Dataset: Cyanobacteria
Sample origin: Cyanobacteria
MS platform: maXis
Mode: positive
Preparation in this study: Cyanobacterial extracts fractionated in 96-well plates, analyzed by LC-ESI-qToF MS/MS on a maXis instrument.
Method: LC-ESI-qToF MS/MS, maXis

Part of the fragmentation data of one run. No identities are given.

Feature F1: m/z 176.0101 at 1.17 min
mz:
98.9919,101.0020,107.0009,110.0079,114.9867,116.0049,122.9581,125.0127,131.0645,132.0002,134.0152,137.0007,146.0077,147.0020
Height:
8,20,40,8,8,100,9,14,8,8,7,52,51,20

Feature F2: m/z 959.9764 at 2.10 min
mz:
129.9942,343.2267,759.3264,778.1407,799.3217,814.5901,817.6893,842.8661,878.2347,958.0328,959.9662
Height:
7,7,8,8,6,7,6,6,7,7,100

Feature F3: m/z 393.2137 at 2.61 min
mz:
167.0334,223.0283,225.0210,240.9936,285.9514,312.9810,314.9274,333.1337,333.2644,338.6920,340.4229,391.1893,391.2510,393.2088
Height:
8,6,7,7,8,8,7,7,8,9,6,8,7,100

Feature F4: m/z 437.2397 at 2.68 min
mz:
138.0519,164.9848,196.9605,211.1055,238.9068,301.9689,313.1678,334.9488,337.9126,342.8175,345.1057,374.1505,407.1786,437.2367
Height:
5,5,6,5,6,6,6,5,5,5,5,5,5,100

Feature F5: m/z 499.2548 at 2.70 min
mz:
96.9283,172.0524,206.9940,248.9294,305.1518,314.9382,351.0758,355.0393,372.8852,393.2062,458.0378,492.2175,496.2538,499.2522
Height:
7,7,8,8,16,9,9,7,8,30,8,8,11,100

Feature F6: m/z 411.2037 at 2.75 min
mz:
144.1048,157.0488,261.1348,261.2090,262.1338,268.9653,293.1367,305.1586,326.6999,335.1781,341.2642,355.8307,409.3181,411.1977
Height:
4,4,6,4,4,4,4,19,4,4,4,4,4,100

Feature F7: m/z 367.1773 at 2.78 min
mz:
53.9589,217.1088,256.1775,259.8759,261.1306,262.1326,289.0750,304.1339,318.0747,319.9478,341.2385,351.2733,365.1795,367.1736
Height:
2,4,2,2,26,3,2,2,2,2,2,2,3,100

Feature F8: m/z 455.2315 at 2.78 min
mz:
236.8258,305.1547,306.1561,308.6832,316.1839,317.9753,349.1840,351.2248,355.9809,364.3953,383.9951,397.0151,424.4520,455.2256
Height:
1,8,1,1,1,1,11,1,1,1,1,2,2,100

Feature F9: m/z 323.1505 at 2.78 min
mz:
82.0523,136.0669,138.9675,158.0980,167.0077,177.0157,178.9565,185.1154,211.0794,217.1039,221.1067,229.0780,294.9077,303.2080
Height:
20,21,20,27,22,21,23,20,21,100,20,19,21,21

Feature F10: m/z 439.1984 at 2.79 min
mz:
136.0878,157.0438,212.0981,265.1475,305.1563,312.0628,356.0372,371.2191,390.0357,411.0586,424.1978,429.4603,437.2235,439.1932
Height:
11,9,11,9,58,11,10,9,9,9,16,11,21,100

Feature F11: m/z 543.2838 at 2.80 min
mz:
196.1066,305.1529,380.1781,393.2113,437.2368,438.2334,439.2285,453.7183,480.4702,498.4983,508.0014,527.7614,541.2934,543.2780
Height:
4,3,3,8,14,5,7,4,3,4,3,5,3,100

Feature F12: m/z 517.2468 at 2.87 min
mz:
305.1548,306.1589,347.1113,357.9540,389.1667,402.9801,415.2568,417.2132,498.4818,499.7102,505.2012,514.2719,515.2314,517.2394
Height:
44,20,8,8,8,7,11,7,14,8,8,19,18,100

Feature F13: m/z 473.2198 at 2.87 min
mz:
217.1015,219.2224,246.9171,261.1310,269.9185,291.0920,302.1341,319.0401,371.2357,389.0961,390.0702,407.2059,470.2787,473.2138
Height:
8,8,8,35,8,8,9,8,7,8,8,10,10,100

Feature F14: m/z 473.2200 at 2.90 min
mz:
150.0891,170.0952,261.1306,262.1363,297.9117,301.0869,356.7051,360.6882,361.1992,383.6862,423.4840,456.7895,471.2010,473.2133
Height:
8,11,73,8,8,9,8,16,8,10,8,8,14,100

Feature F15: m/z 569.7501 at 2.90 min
mz:
150.0899,180.0679,270.1049,300.1243,353.1310,393.2102,429.0223,471.0320,491.2050,491.7081,555.2299,567.2792,567.3365,567.7763
Height:
81,64,100,65,84,63,66,63,80,97,66,98,75,88

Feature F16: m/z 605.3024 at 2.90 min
mz:
328.3919,337.1147,393.2085,394.2121,401.2283,431.0485,437.2307,504.1998,517.1147,576.2303,580.7370,582.2217,596.8035,602.1972
Height:
17,19,100,43,20,17,17,16,17,16,29,18,16,16

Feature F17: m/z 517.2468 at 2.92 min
mz:
68.8862,81.0852,261.1273,285.0531,305.1575,306.1631,325.9911,373.0765,389.9643,394.2244,411.1910,497.0582,514.2682,517.2396
Height:
5,4,6,4,78,17,4,4,5,9,5,4,8,100

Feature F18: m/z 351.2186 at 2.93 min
mz:
176.0345,182.9769,192.9341,227.0280,233.0979,249.2461,252.9164,261.1195,278.1142,280.1423,294.0637,349.1016,349.1899,351.2144
Height:
5,5,5,6,6,8,5,6,5,5,5,5,18,100

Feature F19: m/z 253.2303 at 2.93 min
mz:
110.0933,124.1138,126.0909,141.9934,166.1584,167.1617,173.1716,177.9805,183.0550,189.0864,212.0371,233.1192,237.0459,253.2275
Height:
6,7,9,8,10,6,5,6,5,7,9,5,7,100

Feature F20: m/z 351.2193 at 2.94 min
mz:
107.0519,177.0975,213.0845,221.0028,233.0736,240.1567,240.8171,252.9101,291.6968,291.9416,304.1369,335.1776,349.1951,351.2140
Height:
3,2,2,2,3,2,3,2,2,2,2,2,6,100

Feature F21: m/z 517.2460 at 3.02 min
mz:
156.0730,157.8603,226.9595,283.1886,305.1559,306.1555,367.1733,411.1990,417.6654,418.1617,479.7366,500.1695,515.2285,517.2415
Height:
4,4,4,4,33,14,8,5,4,4,5,4,8,100

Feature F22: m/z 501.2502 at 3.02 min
mz:
132.9374,217.1053,242.0327,261.1295,262.1364,296.0707,309.8556,340.1035,448.2961,475.8219,498.2793,498.3509,499.2415,501.2457
Height:
8,8,8,72,21,9,9,9,9,8,11,9,19,100

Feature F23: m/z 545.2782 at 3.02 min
mz:
179.1189,305.1570,306.1617,412.2112,423.1968,439.7401,446.2279,453.2545,460.2249,498.4836,499.9826,527.2839,543.2858,545.2706
Height:
7,100,23,7,9,7,8,7,7,7,7,7,9,65

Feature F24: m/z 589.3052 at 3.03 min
mz:
328.2015,349.1848,350.1876,368.3337,490.6908,510.6110,513.1998,532.2030,560.2617,578.2847,586.7656,587.2725,587.7642,589.2972
Height:
11,100,30,10,10,10,12,11,10,12,50,17,28,92

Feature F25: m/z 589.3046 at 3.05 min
mz:
139.9546,231.0611,249.1334,349.1836,350.1106,350.1845,514.1922,567.8027,583.2490,586.2635,586.7687,587.2719,587.7627,589.2974
Height:
9,9,9,86,9,14,13,9,10,15,37,39,14,100

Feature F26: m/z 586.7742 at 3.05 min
mz:
106.9389,308.1338,349.1828,484.2235,491.2058,491.7059,505.7228,576.3033,583.7584,584.2579,584.3175,584.7621,585.2563,586.7692
Height:
12,14,59,12,12,12,12,11,100,63,12,49,12,36

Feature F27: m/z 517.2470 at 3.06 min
mz:
183.0795,281.9242,288.1294,305.1606,357.1720,373.9655,394.2127,395.1852,408.8224,411.1953,412.1996,485.2226,515.2202,517.2401
Height:
7,7,7,31,10,7,7,7,7,33,11,15,9,100

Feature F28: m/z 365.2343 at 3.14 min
mz:
198.0632,209.1320,215.1403,217.0740,219.1047,227.1450,235.1349,240.9889,285.2178,287.0119,325.2083,328.1830,342.2533,365.2292
Height:
6,6,6,7,7,7,7,7,7,6,7,8,6,100

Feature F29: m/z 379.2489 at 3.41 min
mz:
115.0361,225.9082,280.9658,291.1128,302.1505,322.9481,323.9789,336.0309,339.9051,341.1867,347.9428,361.2489,362.2086,377.2546
Height:
79,82,84,79,97,89,80,80,84,79,84,85,98,100

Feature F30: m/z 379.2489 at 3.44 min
mz:
129.0858,134.0709,134.9780,162.9715,215.0646,227.0553,299.9594,304.9290,309.1482,324.9109,341.1207,352.1949,377.1599,379.2437
Height:
9,8,8,8,8,7,7,7,9,9,11,8,13,100

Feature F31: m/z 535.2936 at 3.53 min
mz:
128.9537,278.1808,323.1412,349.1811,350.1826,423.0875,457.9520,458.2076,473.0042,482.5605,515.2256,532.3449,533.3665,535.2881
Height:
9,7,7,57,16,7,8,7,7,8,7,7,7,100

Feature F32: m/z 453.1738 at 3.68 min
mz:
145.0354,186.1320,246.1489,284.0364,309.9780,337.1262,340.8193,373.8807,389.8822,392.1843,407.1140,418.1615
Height:
69,96,71,100,65,78,64,93,84,76,71,64

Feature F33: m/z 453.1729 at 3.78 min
mz:
169.0919,169.9339,188.9361,192.1417,206.0100,295.1960,297.9120,304.8316,314.0801,369.1741,372.1975,374.0113,382.1563,417.2624
Height:
69,55,60,71,73,61,79,61,57,91,100,70,55,57

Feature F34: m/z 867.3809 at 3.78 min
mz:
158.9647,209.1638,291.7310,357.3635,370.0502,437.1895,437.1973,438.2027,453.1660,454.1707,455.1656,456.1642,477.3549,700.5352
Height:
2,2,2,2,2,4,4,2,100,29,12,4,2,2

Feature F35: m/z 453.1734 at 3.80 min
mz:
107.0499,220.8788,252.9198,278.0946,304.9776,310.2268,312.1048,329.0779,377.1893,380.0664,406.2470,419.1346,438.2597,453.1673
Height:
4,5,4,4,4,5,5,5,4,5,4,5,5,100

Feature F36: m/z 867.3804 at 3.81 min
mz:
150.9737,289.0995,337.0823,437.1936,442.7621,453.1670,454.1664,455.1633,500.8058,532.8731,696.9269,724.3466,744.9231,760.0439
Height:
4,4,4,13,6,100,37,12,5,4,5,5,4,5

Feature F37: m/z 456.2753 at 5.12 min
mz:
178.0153,188.1030,274.0939,290.1733,368.9987,370.9508,378.1527,389.2109,393.9244,433.6771,437.0695,453.2680,454.1193,456.2692
Height:
5,5,5,5,5,5,4,7,5,5,5,8,4,100

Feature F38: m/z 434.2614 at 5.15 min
mz:
155.1033,175.0963,221.1365,278.3008,316.8375,331.9981,339.3555,367.2006,405.1649,409.7475,423.7802,431.2583,432.2819,434.2562
Height:
3,3,4,3,3,3,3,4,4,3,3,4,3,100

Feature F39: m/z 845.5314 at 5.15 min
mz:
149.0534,234.1905,357.1418,358.1622,371.1734,528.8391,640.9674,681.6983,715.4418,755.8211,762.7906,766.4830,843.6406,845.5214
Height:
6,6,6,5,5,5,6,7,5,6,6,6,5,100

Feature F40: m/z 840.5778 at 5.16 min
mz:
133.1005,177.1191,220.9442,277.2328,303.1494,380.8976,463.2571,527.7643,643.1767,697.9213,750.1039,771.2836,778.0242,840.5700
Height:
35,35,38,38,74,39,41,44,35,47,38,54,38,100

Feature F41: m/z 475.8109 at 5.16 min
mz:
268.2480,357.2250,362.1919,405.1703,411.2334,411.7330,428.1733,429.1431,446.1863,450.2477,456.1829,457.2504,468.2777,475.8083
Height:
70,71,70,100,63,79,79,70,71,68,65,78,68,70

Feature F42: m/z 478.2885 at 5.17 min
mz:
133.0881,165.0921,166.0880,199.1224,210.1187,232.2605,248.1262,353.1817,411.2268,444.6614,467.7939,475.2750,476.3024,478.2819
Height:
4,2,2,2,3,2,3,2,3,2,3,3,3,100

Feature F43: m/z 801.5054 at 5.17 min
mz:
135.0521,226.9475,233.1956,257.1308,361.9493,391.8851,465.1605,476.1215,617.3482,677.5268,754.2075,762.9330,798.5449,801.4950
Height:
3,3,3,3,3,3,3,3,3,4,3,3,3,100

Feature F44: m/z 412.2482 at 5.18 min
mz:
143.0865,157.1685,165.0912,214.1203,250.1144,277.2095,339.9531,371.1631,372.1706,375.2038,379.0161,409.7406,410.2320,412.2426
Height:
7,7,7,6,6,8,6,12,7,6,9,7,7,100

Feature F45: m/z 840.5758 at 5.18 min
mz:
133.0866,135.0428,147.0846,169.0869,233.1944,234.1842,630.7004,683.0078,712.7186,730.8207,749.7764,762.9825,792.0911,824.5594
Height:
65,66,74,66,92,100,73,65,73,65,66,76,77,68

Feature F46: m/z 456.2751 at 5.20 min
mz:
175.0999,210.1155,287.1505,371.1624,389.2166,389.7256,445.2770,445.7765,453.2638,453.7619,453.7928,454.2556,454.2921,456.2688
Height:
2,2,1,2,3,1,1,1,5,2,2,2,1,100

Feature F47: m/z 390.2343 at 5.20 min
mz:
133.0861,179.0016,186.9256,222.8648,266.9098,334.0822,334.8719,353.6679,387.2289,387.7145,388.1211,388.1631,388.7239,390.2315
Height:
12,9,10,9,8,9,9,9,10,17,9,8,8,100

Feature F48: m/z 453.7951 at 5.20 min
mz:
209.1237,218.1016,232.1208,240.1138,243.1468,247.1959,271.1562,278.2139,287.1404,333.9585,389.2108,405.2811,445.2804,445.7629
Height:
31,45,33,41,34,38,38,34,32,35,64,43,100,36

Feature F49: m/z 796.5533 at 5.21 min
mz:
149.0969,171.0643,247.1365,337.1299,364.8435,403.2045,434.2696,435.2156,464.9156,505.1395,590.1338,703.3194,763.3339,771.1776
Height:
72,73,80,83,73,88,82,82,85,75,100,70,82,68

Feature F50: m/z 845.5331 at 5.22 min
mz:
233.1894,234.1994,288.9305,322.2478,340.0081,488.8147,606.0724,689.3882,777.8792,788.0748,800.4507,824.2850,842.5848,845.5240
Height:
1,1,1,1,1,1,1,1,2,1,1,1,2,100

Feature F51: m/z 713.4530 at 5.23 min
mz:
135.0544,159.9650,271.1531,294.9418,373.1309,499.1020,547.0788,571.7214,574.2413,625.1303,635.2764,709.4908,710.5048,713.4443
Height:
1,1,1,1,1,1,1,1,2,2,1,2,2,100

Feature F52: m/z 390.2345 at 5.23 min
mz:
133.0858,165.1023,209.1226,299.1605,324.8250,331.1763,349.1793,355.9170,376.2047,387.2238,387.7259,388.2338,388.7205,390.2296
Height:
6,4,5,5,4,5,5,5,4,9,7,6,8,100

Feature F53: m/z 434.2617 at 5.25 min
mz:
121.0593,160.0555,230.1181,262.1165,278.0946,288.9404,387.1462,390.2358,423.2633,431.2519,431.7478,431.7790,432.2504,434.2557
Height:
2,2,2,2,2,2,3,2,2,8,3,3,2,100

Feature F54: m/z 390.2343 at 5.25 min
mz:
142.0552,167.0307,177.1056,199.1306,273.1390,277.0999,331.1754,348.3995,349.8608,362.2140,387.2205,387.7209,388.2276,388.7285
Height:
30,26,41,27,23,28,26,24,24,26,93,100,71,28

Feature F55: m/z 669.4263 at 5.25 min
mz:
158.9673,183.1010,185.0801,215.0868,243.1235,271.1496,310.8299,387.2265,565.2681,592.8633,612.3343,666.1631,666.4713,669.4185
Height:
1,1,1,2,1,3,1,1,1,1,1,1,2,100

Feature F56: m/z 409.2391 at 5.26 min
mz:
165.0894,200.1019,240.1140,277.2125,306.1603,344.2296,357.6609,359.2596,371.1646,387.1952,390.0472,402.2540,407.1779,409.2351
Height:
14,15,9,9,9,8,9,9,12,10,9,8,23,100

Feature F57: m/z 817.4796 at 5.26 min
mz:
277.1032,328.9154,357.1530,423.0507,441.9041,683.7719,686.9811,687.7219,757.4760,762.5201,773.4293,773.5555,815.4695,817.4716
Height:
8,7,7,7,7,7,8,7,7,8,13,8,8,100

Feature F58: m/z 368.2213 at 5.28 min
mz:
161.1375,196.0927,199.0791,210.1148,241.8036,325.0796,326.0994,345.2200,347.1787,365.2114,365.2466,365.7090,366.2048,368.2174
Height:
4,4,3,3,4,4,4,4,4,15,5,16,9,100

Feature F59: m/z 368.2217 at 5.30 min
mz:
107.9723,162.0660,171.0696,207.0626,244.1145,273.1491,302.1867,345.2054,355.2529,365.2076,365.7078,366.2106,366.7085,368.2171
Height:
5,5,4,5,5,5,5,6,5,10,13,6,7,100

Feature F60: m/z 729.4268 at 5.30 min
mz:
225.1792,226.9475,260.9871,277.2310,353.2266,433.1011,535.7623,559.2852,565.4152,602.9899,606.0920,682.8257,722.4728,729.4167
Height:
4,4,4,4,4,4,4,4,6,4,4,4,6,100

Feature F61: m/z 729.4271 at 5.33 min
mz:
128.9525,149.0970,233.2077,279.1378,321.1165,347.1381,460.8529,461.9258,496.7797,566.4474,605.2840,685.3790,686.3813,729.4213
Height:
8,6,6,6,6,6,6,6,6,6,8,13,6,100

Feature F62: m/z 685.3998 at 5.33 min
mz:
228.9515,233.0619,313.2558,343.1933,348.1028,356.8601,360.9052,365.7071,371.1463,630.7205,641.3668,649.6467,665.0189,685.3929
Height:
3,4,3,4,4,3,3,3,3,3,3,3,3,100

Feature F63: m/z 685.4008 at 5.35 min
mz:
233.0679,235.1292,265.1605,277.0954,303.1492,389.1716,527.8370,546.9113,549.1848,601.3394,641.3555,642.3409,643.3629,683.4196
Height:
65,58,62,66,68,69,61,59,92,70,100,73,75,59

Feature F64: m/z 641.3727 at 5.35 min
mz:
217.1183,289.0354,290.9433,292.8983,314.8780,342.7621,343.1970,343.6948,390.1615,403.1888,427.2939,554.2844,597.3241,641.3666
Height:
4,4,4,4,4,4,4,4,4,4,4,4,5,100

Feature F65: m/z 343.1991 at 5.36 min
mz:
139.0497,142.0576,180.9988,190.9246,196.0928,197.0777,216.0933,217.0626,218.0988,276.9412,280.2261,309.0915,315.1747,343.1945
Height:
5,5,6,6,6,5,5,4,5,5,5,5,5,100

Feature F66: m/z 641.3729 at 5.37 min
mz:
122.0818,158.9600,220.9345,243.9402,316.1219,343.2077,373.1576,460.8183,482.0929,554.3035,597.3343,613.3788,616.1666,641.3633
Height:
4,3,3,3,3,3,3,3,3,3,5,4,3,100

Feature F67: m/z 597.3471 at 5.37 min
mz:
176.0268,257.2582,277.0966,277.1695,283.9324,289.9528,295.1946,314.6835,329.2187,371.1651,536.0567,553.2938,595.3599,597.3392
Height:
3,3,4,4,3,3,3,3,4,3,4,5,3,100

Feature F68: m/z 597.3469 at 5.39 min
mz:
174.0103,222.0843,263.1261,277.0890,344.1856,347.1677,371.1922,474.5422,510.2648,519.9752,548.7603,551.0750,553.3041,597.3386
Height:
3,2,2,3,4,4,3,3,2,3,3,2,2,100

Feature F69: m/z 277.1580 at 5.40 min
mz:
145.0167,161.0643,163.0402,184.1447,189.0430,193.9695,194.9047,194.9324,215.9207,232.0846,233.0669,251.0893,251.9746,277.1555
Height:
7,5,5,5,5,6,6,5,6,5,9,6,7,100

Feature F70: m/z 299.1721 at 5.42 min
mz:
87.0509,149.0533,161.0618,174.0748,189.0424,196.0888,197.9756,234.0686,257.2470,275.0898,275.8098,277.0925,295.1095,299.1677
Height:
5,5,5,6,10,4,5,5,6,6,5,12,5,100

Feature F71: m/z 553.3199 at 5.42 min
mz:
222.8591,247.0335,288.0282,374.8937,412.8642,429.9431,459.3334,461.9558,492.3057,509.2620,518.9958,534.3677,551.3836,553.3141
Height:
3,3,4,4,4,5,4,4,4,3,5,4,4,100

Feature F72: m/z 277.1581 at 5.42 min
mz:
134.9457,135.0868,139.0473,200.0840,203.0505,207.0513,208.0547,221.0713,235.1751,250.8987,252.9581,259.1099,275.1594,277.1559
Height:
5,5,4,5,5,5,5,5,7,4,4,4,4,100

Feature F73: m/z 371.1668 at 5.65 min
mz:
91.0563,167.0335,217.9726,232.9253,269.2071,295.1096,298.0638,327.1984,342.0369,345.2119,368.2256,368.7141,369.3808,371.1622
Height:
7,8,7,8,7,6,9,11,7,12,13,7,8,100

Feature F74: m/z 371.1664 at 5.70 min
mz:
137.0553,176.8967,199.1393,227.0736,236.8964,243.1052,283.1219,323.0881,327.1931,345.2241,346.2046,359.1910,369.0027,371.1629
Height:
7,5,6,6,6,8,7,6,8,6,5,5,6,100

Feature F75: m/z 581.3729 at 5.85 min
mz:
155.0724,288.9203,331.1751,380.1558,383.1804,425.4774,441.2938,474.8065,498.9241,501.1401,534.7446,547.0228,574.3460,581.3654
Height:
5,5,9,6,6,5,6,6,6,5,6,5,6,100

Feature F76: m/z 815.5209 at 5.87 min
mz:
226.9478,311.9297,344.9767,373.1584,449.1044,494.9276,548.2626,614.1049,629.8002,665.8000,734.3982,771.7430,813.5222,815.5132
Height:
11,9,11,8,8,9,9,10,9,9,10,9,15,100

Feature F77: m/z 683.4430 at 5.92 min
mz:
183.1092,206.1073,259.1290,350.8818,419.2248,428.9161,507.8000,509.8020,527.9971,543.8627,612.4876,636.4162,681.4162,683.4341
Height:
7,8,8,7,7,8,10,7,7,7,8,7,15,100

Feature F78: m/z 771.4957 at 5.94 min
mz:
226.9468,301.1742,360.9771,480.8797,574.5278,587.2424,659.8666,660.4445,672.0065,705.0757,707.4268,732.7322,769.4597,771.4869
Height:
4,3,4,3,3,3,3,3,4,3,3,4,4,100

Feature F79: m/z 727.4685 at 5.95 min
mz:
199.0944,220.9323,251.9590,272.1570,371.1656,507.2310,558.7163,574.2846,642.3586,669.6664,716.7516,725.4620,725.7623,727.4591
Height:
4,4,5,4,5,4,4,5,4,4,4,7,4,100

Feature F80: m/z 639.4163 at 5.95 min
mz:
279.0416,295.1130,371.1536,485.2973,507.1604,510.9307,547.9546,555.1472,561.3912,569.1137,597.1158,597.2379,637.3920,639.4100
Height:
7,8,7,9,8,7,10,8,7,7,7,8,17,100

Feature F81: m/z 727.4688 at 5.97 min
mz:
134.0825,230.1152,325.9485,376.1854,480.8401,494.9096,575.1190,614.7797,697.6736,707.5004,723.4920,725.1561,725.4447,727.4586
Height:
2,2,2,2,2,3,2,2,2,2,3,2,3,100

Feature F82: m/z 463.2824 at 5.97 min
mz:
121.0659,170.0820,173.1399,254.1459,369.8975,389.2140,392.9257,407.2007,419.1717,438.6725,442.6871,443.1862,460.2698,463.2773
Height:
5,4,4,4,4,4,4,4,5,4,5,4,7,100

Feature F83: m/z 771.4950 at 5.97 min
mz:
115.0554,135.0544,226.9475,315.0086,338.1795,430.9255,435.2158,534.2433,622.7990,661.2778,686.3889,701.0364,767.5295,771.4851
Height:
3,3,3,3,3,3,3,3,3,3,3,3,3,100

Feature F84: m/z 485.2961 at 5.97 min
mz:
210.1264,289.1809,361.1849,371.1635,383.1630,411.2263,419.1785,419.7666,424.1743,442.1927,457.3181,461.1689,474.3048,485.2901
Height:
4,4,5,4,11,7,4,7,10,5,5,5,9,100

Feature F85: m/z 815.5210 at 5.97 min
mz:
128.9547,132.9830,171.0618,226.9505,371.1642,536.3889,556.7421,638.3246,705.7283,737.7661,748.5779,769.8412,773.8993,815.5104
Height:
3,2,3,3,3,3,3,2,3,2,3,2,3,100

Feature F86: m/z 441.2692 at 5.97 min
mz:
140.0134,146.0943,209.1180,253.8799,287.1473,297.1880,355.7331,371.1636,401.1721,404.9769,426.2866,430.2896,438.2591,439.1520
Height:
48,56,39,51,42,42,45,94,72,40,48,45,100,70

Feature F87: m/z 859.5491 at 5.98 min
mz:
158.9965,280.9127,288.9136,563.2831,569.1074,615.1344,639.6677,702.3596,743.4416,746.8421,809.0217,811.4064,834.0953,859.5418
Height:
5,4,4,4,4,4,6,5,4,4,4,4,5,100

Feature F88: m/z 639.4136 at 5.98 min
mz:
169.0843,199.0943,220.9371,307.1921,371.1578,385.1815,419.2408,490.8363,516.3107,567.3096,577.9429,578.9576,581.3110,639.4077
Height:
7,6,6,6,17,9,10,7,6,9,7,6,6,100

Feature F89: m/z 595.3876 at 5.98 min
mz:
135.0520,183.1038,199.0943,233.9193,243.1218,371.1462,476.8686,509.3707,511.7628,529.0950,542.2720,549.1381,593.3657,595.3812
Height:
10,13,8,8,10,8,10,12,8,8,8,8,9,100

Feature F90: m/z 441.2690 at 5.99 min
mz:
177.1138,210.1159,221.1380,233.0649,311.2022,371.1640,372.1641,400.1736,415.1113,438.2553,438.7580,439.1632,439.2938,441.2629
Height:
2,2,3,2,2,2,2,2,2,5,4,2,2,100

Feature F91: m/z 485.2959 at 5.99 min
mz:
177.1084,221.1393,333.2209,362.9419,383.1609,401.1679,411.2321,411.7344,442.1960,460.2776,461.7332,474.7969,483.3167,485.2894
Height:
3,4,3,4,4,4,5,4,6,4,4,4,4,100
